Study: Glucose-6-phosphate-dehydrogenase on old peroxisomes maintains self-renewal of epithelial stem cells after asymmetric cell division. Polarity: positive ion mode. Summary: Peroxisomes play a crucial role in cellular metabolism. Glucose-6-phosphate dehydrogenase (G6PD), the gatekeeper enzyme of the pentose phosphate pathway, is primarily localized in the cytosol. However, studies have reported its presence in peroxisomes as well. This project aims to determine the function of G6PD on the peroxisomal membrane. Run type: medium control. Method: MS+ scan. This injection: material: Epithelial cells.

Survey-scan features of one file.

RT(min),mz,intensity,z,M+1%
0.71,413.200,2.9e3,-,-
0.81,427.200,3.3e3,-,-
1.02,432.200,1.1e4,-,-
1.08,438.100,3.2e3,-,-
1.12,415.200,8.1e3,-,-
1.36,413.200,2.7e3,-,-
1.53,437.200,1.3e3,-,-
1.56,427.200,1.2e3,-,-
1.59,402.200,1.3e3,-,-
1.63,432.200,1.5e3,-,-
2.00,406.100,1.4e3,-,-
2.31,404.200,1.6e3,-,-
3.05,973.600,3.6e3,1,68
3.22,413.200,2.1e3,-,-
3.93,402.200,1.5e3,-,-
4.20,408.200,1.9e3,-,-
4.75,413.200,1.9e3,-,-
4.92,402.200,6.3e3,-,-
4.95,757.600,8.8e3,-,-
4.95,403.200,4.3e3,-,-
4.98,749.600,1.4e4,1,35
5.12,424.200,6.1e3,-,-
5.15,408.200,5.9e4,-,-
5.15,793.600,5.0e3,-,-
5.42,409.200,7.8e3,-,-
5.49,771.600,5.8e3,-,-
5.76,403.200,8.8e2,-,-
6.10,413.200,2.9e3,-,-
6.34,743.600,2.9e3,-,-
6.37,740.600,7.6e3,-,-
6.58,413.200,2.6e4,-,-
7.32,538.100,3.7e3,-,-
7.63,675.600,1.0e5,1,50
7.63,697.600,2.8e4,1,31
7.97,420.200,1.9e3,-,-
8.68,613.100,1.3e3,-,-
9.05,404.200,1.5e3,-,-
9.15,427.100,1.8e3,-,-
9.70,413.200,1.6e3,-,-
9.80,427.200,1.6e3,-,-
9.83,430.200,2.5e3,-,-
10.07,847.600,1.2e5,1,44
10.41,759.600,1.2e5,-,-
11.05,760.600,3.4e4,1,75
11.09,737.600,1.9e4,-,-
11.12,739.600,2.2e5,1,22
11.12,776.600,4.3e3,-,-
11.15,762.600,5.9e3,-,-
11.32,738.600,1.2e5,-,-
11.87,753.600,4.6e5,-,-
11.90,752.600,2.2e4,-,-
12.00,756.600,7.0e3,-,-
12.71,761.600,7.2e3,-,-
12.78,786.600,4.3e3,-,-
12.92,760.600,1.6e4,-,-
13.49,760.600,2.6e3,-,-
13.66,754.600,4.9e3,-,-
13.90,764.600,4.4e3,-,-
14.00,685.200,1.0e4,-,-
14.04,684.100,2.3e4,-,-
14.14,648.600,1.3e4,-,-
14.31,754.600,2.2e3,-,-
14.34,788.600,4.1e3,-,-
14.34,764.600,2.6e3,-,-
14.81,753.600,3.3e3,-,-
15.15,764.600,2.1e3,-,-
15.43,753.600,1.9e3,-,-
15.53,759.200,6.8e3,-,-
15.56,764.600,1.7e3,-,-
15.59,413.200,2.1e3,-,-
15.63,427.200,9.8e2,-,-
15.66,430.200,2.0e3,-,-
15.73,413.100,2.3e3,-,-
15.97,431.000,1.4e3,-,-
16.00,419.100,1.2e3,-,-
16.27,656.600,2.5e3,-,-
16.68,431.000,1.7e3,-,-
16.75,413.200,1.9e3,-,-
17.12,427.200,1.3e3,-,-
17.87,684.600,5.1e3,-,-
18.07,764.600,1.8e3,-,-
18.27,906.200,3.7e3,-,-
18.31,908.200,3.8e3,-,-
18.51,402.100,1.2e3,-,-
18.61,409.200,1.1e3,-,-
18.82,413.100,2.9e3,-,-
19.15,427.200,1.4e3,-,-
19.29,400.200,1.5e3,-,-
19.63,408.200,1.3e3,-,-
20.75,408.200,1.6e3,-,-
20.98,764.600,3.1e3,-,-
21.12,768.600,2.6e3,-,-
21.15,820.700,8.6e3,-,-
21.43,828.700,1.8e5,-,-
21.46,829.700,2.6e6,-,-
21.46,830.800,1.3e6,-,-
21.46,832.800,8.2e4,-,-
21.46,834.700,3.5e4,-,-
21.49,835.700,3.9e4,1,24
21.49,872.800,3.6e4,1,30
21.70,831.700,5.4e4,-,-
21.76,850.700,1.0e4,-,-
21.90,675.600,7.8e4,-,-
21.97,852.800,1.3e4,-,-
22.04,904.800,3.2e3,-,-
22.41,408.200,5.4e3,-,-
22.82,402.200,1.5e3,-,-
23.15,431.000,3.5e3,-,-
23.19,450.200,1.7e3,-,-
23.63,450.200,2.0e3,-,-
24.07,427.200,3.0e3,-,-
24.07,422.200,1.4e3,-,-
24.61,566.800,1.5e3,-,-
24.82,427.100,1.8e3,-,-
25.19,427.200,2.6e3,-,-
25.83,402.200,1.3e3,-,-
25.93,566.800,2.0e3,-,-
26.07,421.000,1.8e3,-,-
26.31,402.200,2.0e3,-,-
26.38,413.200,1.8e3,-,-
26.41,566.800,2.5e3,-,-
26.44,430.900,6.7e3,-,-
26.54,446.800,1.8e3,-,-
26.61,409.100,1.9e3,-,-
26.92,402.100,1.6e3,-,-
26.95,415.100,8.6e2,-,-
27.09,402.200,8.6e2,-,-
28.82,413.100,1.2e3,-,-
29.05,431.100,7.0e2,-,-
29.97,450.200,7.7e2,-,-
30.10,414.200,7.6e2,-,-
30.51,413.100,9.9e2,-,-
30.71,401.000,8.6e2,-,-
31.09,450.200,9.5e2,-,-
